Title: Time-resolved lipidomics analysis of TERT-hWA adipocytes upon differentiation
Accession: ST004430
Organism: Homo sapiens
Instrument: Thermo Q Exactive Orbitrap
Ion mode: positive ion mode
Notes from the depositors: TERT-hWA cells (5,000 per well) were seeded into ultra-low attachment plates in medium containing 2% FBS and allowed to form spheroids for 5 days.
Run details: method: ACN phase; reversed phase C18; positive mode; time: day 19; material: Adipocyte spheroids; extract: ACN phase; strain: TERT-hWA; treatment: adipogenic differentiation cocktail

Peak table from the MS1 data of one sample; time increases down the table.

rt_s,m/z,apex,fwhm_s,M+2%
1789,272.2224,6.1e4,66,-
1789,402.3582,5.9e4,130,-
1789,286.1653,5.5e4,21,-
1789,568.3252,5.5e4,26,-
1789,334.8374,5.3e4,45,-
1789,272.2587,5.3e4,29,-
1789,307.3041,4.7e4,24,-
1792,362.2167,1.3e5,727,-
1792,307.1520,5.5e4,21,-
1792,408.3325,4.6e4,21,-
1795,405.2639,5.4e4,21,-
1797,339.1419,1.4e5,698,-
1797,308.9406,1.3e5,379,-
1797,301.9007,1.2e5,480,-
1797,300.1809,6.2e4,58,-
1797,290.9526,6.0e4,90,-
1797,257.2115,5.0e4,127,-
1797,364.1752,5.0e4,24,-
1797,264.9102,4.9e4,29,-
1803,439.8725,6.3e4,53,-
1803,290.2774,4.3e4,24,-
1805,527.4357,1.4e5,958,-
1805,258.1705,6.8e4,865,-
1805,367.2103,6.8e4,122,-
1805,289.1776,6.0e4,74,-
1805,410.9403,5.9e4,19,-
1805,279.1945,5.6e4,11,-
1805,360.2374,5.0e4,32,-
1808,283.1156,1.3e5,591,-
1808,344.2281,1.2e5,1130,-
1808,381.1891,1.1e5,841,-
1808,339.1784,7.1e4,244,-
1808,253.1206,4.5e4,16,-
1811,265.1802,1.1e5,716,-
1811,456.2304,7.0e4,119,-
1811,256.1627,5.9e4,45,-
1811,803.5445,4.8e4,24,-
1813,402.8249,7.9e4,453,-
1813,321.2407,7.7e4,695,-
1813,381.3412,6.5e4,172,-
1813,311.2948,5.1e4,32,-
1813,833.2434,5.1e4,19,-
1813,306.2641,5.0e4,29,-
1816,752.7917,6.6e4,21,-
1816,774.2743,6.0e4,58,-
1816,322.2956,5.7e4,34,-
1818,344.1049,1.2e5,1113,-
1818,306.2427,7.0e4,223,-
1818,468.8727,5.7e4,24,-
1818,371.1015,5.4e4,98,-
1818,344.2068,4.9e4,32,-
1821,293.1731,1.3e5,878,-
1821,465.3778,8.0e4,897,-
1821,276.1809,7.0e4,634,-
1821,326.2544,5.9e4,87,-
1821,273.1390,5.8e4,156,-
1821,555.1777,5.5e4,40,-
1824,293.1963,9.2e4,908,-
1824,553.1985,7.8e4,996,-
1824,493.8946,6.3e4,146,-
1824,646.4603,6.1e4,24,-
1824,269.0746,5.8e4,42,-
1824,258.2068,5.6e4,21,-
1824,341.2675,5.4e4,26,-
1824,285.2061,4.8e4,26,-
1826,351.1782,7.0e4,339,-
1826,538.8004,5.9e4,48,-
1826,268.1992,5.4e4,42,-
1826,280.1757,5.3e4,42,-
1826,374.2176,5.2e4,29,-
1826,281.2109,5.2e4,19,-
1829,255.2322,1.8e5,953,-
1829,252.1890,1.1e5,974,-
1829,352.2339,6.0e4,74,-
1829,276.2620,5.4e4,37,-
1829,330.2642,5.1e4,53,-
1832,453.3986,9.4e4,918,-
1832,305.2455,6.1e4,29,-
1832,300.2170,5.4e4,53,-
1834,346.0321,5.7e4,37,-
1834,286.1653,4.9e4,40,-
1837,283.1524,1.5e5,639,-
1837,371.8851,5.7e4,48,-
1837,429.3197,5.0e4,50,-
1840,309.1678,1.0e5,482,-
1840,455.3140,7.8e4,894,-
1840,448.3509,6.0e4,130,-
1840,563.8221,5.6e4,53,-
1842,380.2284,5.9e4,42,-
1842,287.1476,4.8e4,48,-
1845,298.2459,6.2e4,132,-
1848,281.1364,1.1e5,772,-
1848,455.2259,5.4e4,21,-
1848,359.8594,5.1e4,16,-
1850,384.2082,1.5e5,1076,-
1850,571.4619,1.3e5,745,-
1850,601.4721,6.0e4,50,-
1850,272.2225,5.5e4,13,-
1850,439.8725,5.3e4,40,-
1853,803.5449,5.9e4,21,-
1853,416.3743,5.5e4,48,-
1853,267.2687,4.9e4,24,-
1856,278.2694,7.4e4,884,-
1856,427.2462,5.4e4,21,-
1856,628.1937,5.4e4,19,-
1856,307.1894,4.9e4,24,-
1858,353.1941,6.9e4,148,-
1858,400.8848,6.6e4,69,-
1858,555.1776,5.7e4,37,-
1861,272.2588,6.2e4,50,-
1861,389.1123,5.9e4,29,-
1861,304.2125,5.6e4,16,-
1861,536.8035,5.6e4,162,-
1861,311.2948,5.5e4,37,-
1861,279.1945,4.8e4,42,-
1864,281.2478,1.4e5,918,-
1864,366.2643,1.2e5,556,-
1864,265.1421,9.7e4,847,-
1864,297.1689,8.8e4,764,-
1864,283.1755,7.9e4,204,-
1864,301.1636,7.1e4,493,-
1864,498.4009,5.8e4,82,-
1864,334.2952,5.6e4,63,-
1864,429.3195,5.6e4,61,-
1864,477.3333,5.0e4,18,-
1864,374.0636,4.6e4,21,-
1866,327.1418,1.8e5,716,-
1866,584.4742,1.6e5,1012,-
1866,293.1364,9.0e4,687,-
1866,336.2384,5.3e4,34,-
1866,421.8893,5.0e4,11,-
1869,290.2774,5.8e4,61,-
1869,307.1520,5.5e4,93,-
1869,276.2620,5.4e4,24,-
1871,616.8164,9.3e4,196,-
1871,305.1722,6.2e4,53,-
1874,600.4690,1.7e5,974,-
1874,274.8817,1.3e5,727,-
1874,425.9070,7.4e4,371,-
1874,369.2977,5.5e4,32,-
1874,300.1138,5.3e4,50,-
1877,341.1576,1.7e5,711,-
1879,628.5003,1.3e5,878,-
1879,383.1689,8.6e4,676,-
1879,709.8258,7.7e4,201,-
1879,410.9404,5.9e4,66,-
1879,468.8728,5.3e4,37,-
1879,604.7909,5.0e4,24,-
1879,489.8768,4.6e4,18,-
1882,439.3831,1.9e5,814,-
1882,562.5207,6.2e4,122,-
1882,493.8946,5.2e4,40,-
1885,314.2693,1.6e5,1060,-
1885,505.8638,1.6e5,1208,-
1885,352.2483,1.2e5,626,-
1885,311.1845,9.7e4,684,-
1885,628.1938,6.3e4,66,-
1885,269.0746,6.1e4,45,-
1885,267.2320,5.9e4,117,-
1885,297.2055,5.5e4,16,-
1887,395.3566,1.3e5,945,-
1887,385.1841,1.2e5,722,-
1887,368.2924,8.7e4,461,-
1887,402.3582,6.6e4,58,-
1887,352.2337,6.3e4,72,-
1887,300.2170,5.6e4,21,-
1887,439.8725,5.5e4,69,-
1887,659.5141,5.0e4,24,-
1890,614.8195,1.7e5,209,-
1890,429.2617,1.3e5,796,-
1890,391.1077,1.2e5,961,-
1890,462.1473,1.0e5,172,-
1890,260.1941,9.3e4,700,-
1890,480.1586,7.8e4,809,-
1890,463.1316,6.6e4,392,-
1890,357.2039,6.4e4,109,-
1890,279.1943,5.4e4,19,-
1893,437.8759,1.8e5,993,-
1893,297.1314,1.1e5,541,-
1893,343.1733,1.0e5,575,-
1893,283.2261,8.3e4,916,-
1893,276.2174,6.9e4,74,-
1893,464.2936,6.8e4,132,-
1893,272.2225,6.4e4,61,-
1893,498.4007,6.3e4,64,-
1893,281.2110,5.4e4,66,-
1893,346.0321,5.3e4,32,-
1893,344.0353,5.1e4,21,-
1895,367.1733,9.8e4,711,-
1895,320.2436,8.3e4,570,-
1895,399.2003,7.9e4,655,-
1895,290.9526,6.2e4,32,-
1895,330.2641,5.2e4,21,-
1895,322.2958,5.1e4,24,-
1898,385.2355,1.1e5,775,-
1898,560.5217,5.9e4,98,-
1898,524.8349,5.6e4,34,-
1901,295.1520,1.3e5,783,-
1901,548.8292,1.2e5,236,-
1901,750.7945,1.0e5,228,-
